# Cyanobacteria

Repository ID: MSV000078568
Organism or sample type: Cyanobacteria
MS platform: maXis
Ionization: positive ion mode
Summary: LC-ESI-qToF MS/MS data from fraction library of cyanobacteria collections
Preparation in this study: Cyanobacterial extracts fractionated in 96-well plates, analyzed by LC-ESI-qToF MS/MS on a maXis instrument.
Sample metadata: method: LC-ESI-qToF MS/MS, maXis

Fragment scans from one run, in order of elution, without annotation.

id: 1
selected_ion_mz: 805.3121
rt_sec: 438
mz_array: [131.048,177.057,181.099,217.158,218.117,218.155,219.123,220.175,228.102,229.106,238.182,246.113,247.116,262.143,263.147,266.181,331.165,331.201,332.171,332.199,359.195,360.197,361.244,374.190,400.260,416.254,423.720,444.249,445.252,543.315,544.315,691.429,692.227,694.232,695.234,805.311]
intensity_array: [54,74,59,51,190,58,57,91,264,159,58,389,62,460,176,69,257,835,50,194,327,115,61,75,69,56,71,999,220,228,91,53,91,165,54,381]

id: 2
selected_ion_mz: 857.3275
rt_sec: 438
mz_array: [158.962,255.130,331.166,345.169,366.072,367.162,385.232,410.223,453.117,487.285,490.286,510.350,510.894,563.292,619.965,628.878,658.334,673.805,676.249,678.257,679.250,719.471,726.401,751.363,755.679,772.370,787.422,789.340,790.336,790.435,791.336,792.345,793.347,810.479,836.561,853.320]
intensity_array: [82,66,66,67,66,78,67,78,83,69,82,64,67,99,64,96,67,66,117,138,67,78,66,96,83,76,83,999,247,64,593,318,174,67,67,76]

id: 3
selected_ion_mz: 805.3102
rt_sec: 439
mz_array: [75.920,109.102,136.086,183.121,198.114,217.154,218.117,220.171,228.101,230.123,241.135,246.111,247.114,262.143,263.154,290.133,300.943,331.163,331.199,332.163,332.204,359.195,360.201,400.255,416.252,424.717,444.248,445.260,446.268,527.315,543.314,544.322,692.231,693.231,694.227,805.308]
intensity_array: [57,60,61,73,61,181,168,131,343,98,68,349,81,335,68,58,64,264,907,75,268,270,111,86,77,65,999,179,63,76,238,65,120,90,169,466]

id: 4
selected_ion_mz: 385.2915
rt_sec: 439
mz_array: [155.022,239.112,310.239,340.977,365.197,383.230,385.291]
intensity_array: [89,101,80,70,70,95,999]

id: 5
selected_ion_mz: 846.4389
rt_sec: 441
mz_array: [45.036,150.064,229.088,419.173,430.921,452.211,459.235,466.227,468.192,495.252,544.226,553.263,560.339,610.320,641.677,646.335,707.404,722.378,722.470,724.367,725.326,731.381,740.438,742.741,745.398,747.463,758.498,788.412,807.999,809.001,832.549,842.525,843.529,844.480,844.608,846.443]
intensity_array: [60,63,54,63,80,116,55,55,63,109,57,54,65,57,74,152,58,60,58,63,85,104,58,61,100,65,107,82,279,85,55,110,241,815,125,999]

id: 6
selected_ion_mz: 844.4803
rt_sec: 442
mz_array: [175.988,278.131,353.266,364.954,432.968,529.739,551.526,553.280,568.273,574.143,585.289,599.312,607.359,637.277,646.350,647.359,650.367,658.380,661.383,662.311,683.419,685.393,709.873,713.414,722.363,723.396,725.343,727.414,728.399,734.428,746.739,757.469,762.688,808.001,842.524,844.481]
intensity_array: [47,56,49,59,51,50,52,46,47,61,52,49,72,63,78,121,93,49,75,46,57,50,59,49,52,51,50,49,50,56,49,59,57,69,169,999]

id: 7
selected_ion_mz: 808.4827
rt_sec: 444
mz_array: [217.155,218.114,219.123,228.101,228.161,230.119,246.115,247.106,262.144,263.152,331.165,331.201,332.170,332.207,359.198,360.202,379.257,444.248,445.254,446.251,470.223,543.319,544.320,545.322,561.326,622.349,623.346,689.386,690.388,692.410,707.402,709.377,709.423,805.316,806.467,808.484]
intensity_array: [20,23,17,51,15,21,31,23,65,44,94,171,23,60,51,21,19,346,109,22,21,111,61,20,21,25,15,15,23,14,23,16,19,20,622,999]

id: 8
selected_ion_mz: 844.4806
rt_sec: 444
mz_array: [209.115,211.144,279.174,424.224,424.901,439.770,452.209,470.029,486.190,500.221,532.307,549.312,566.272,597.208,597.320,608.085,646.345,660.340,680.829,705.356,707.375,708.351,740.470,746.421,747.354,748.389,751.347,757.447,758.464,808.004,809.032,811.497,827.255,841.502,842.502,844.479]
intensity_array: [54,54,62,62,63,57,48,57,54,53,78,68,60,54,51,60,90,78,56,53,53,47,76,107,66,75,53,60,76,69,54,69,57,48,120,999]

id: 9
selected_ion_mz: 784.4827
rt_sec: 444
mz_array: [132.101,180.093,196.169,214.180,228.100,229.121,239.137,248.033,262.151,311.203,331.164,331.208,332.206,344.178,355.255,358.858,359.198,392.291,400.275,411.724,440.885,442.286,444.246,445.256,456.279,461.165,543.326,579.210,580.191,668.706,676.252,677.260,705.161,769.345,782.485,784.486]
intensity_array: [133,153,236,145,255,137,252,149,305,168,286,294,259,156,137,172,557,149,137,156,172,195,595,149,156,202,141,214,137,137,999,153,156,301,141,739]

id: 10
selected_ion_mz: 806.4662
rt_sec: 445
mz_array: [217.150,218.118,220.173,226.952,228.101,246.113,262.142,263.145,331.166,331.202,332.167,332.202,359.197,360.199,379.255,444.247,445.253,452.214,543.314,544.314,561.325,582.392,591.271,622.347,623.347,651.327,661.402,689.386,690.394,692.366,707.396,708.354,708.409,711.417,782.498,806.466]
intensity_array: [10,20,13,15,36,48,48,21,40,110,23,26,32,18,23,175,42,28,90,14,15,13,12,36,18,15,12,30,12,15,16,13,16,11,11,999]

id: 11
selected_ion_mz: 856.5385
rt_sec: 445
mz_array: [100.113,133.103,194.161,225.137,226.975,239.134,345.228,447.250,454.203,533.332,556.829,562.319,615.383,643.365,654.408,661.374,661.477,662.381,663.389,672.408,699.222,746.426,747.423,748.439,754.473,757.459,760.439,771.483,771.553,771.648,772.491,772.725,773.489,789.340,789.400,856.538]
intensity_array: [39,38,41,46,40,40,79,68,38,39,45,79,69,38,38,522,61,190,84,54,41,237,152,75,47,39,40,478,69,38,244,47,106,100,48,999]

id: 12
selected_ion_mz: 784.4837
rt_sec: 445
mz_array: [142.088,196.166,220.094,226.946,228.098,262.143,287.142,299.184,311.200,313.212,331.166,331.204,337.246,348.821,351.204,355.261,360.201,366.077,372.149,444.249,445.261,508.755,579.201,631.386,639.524,676.259,677.254,689.316,703.339,713.450,717.881,721.865,767.351,769.366,778.151,784.489]
intensity_array: [139,139,139,208,108,281,121,170,239,125,229,239,184,121,166,160,163,111,177,371,198,125,111,142,142,999,222,121,198,125,128,125,125,312,128,649]
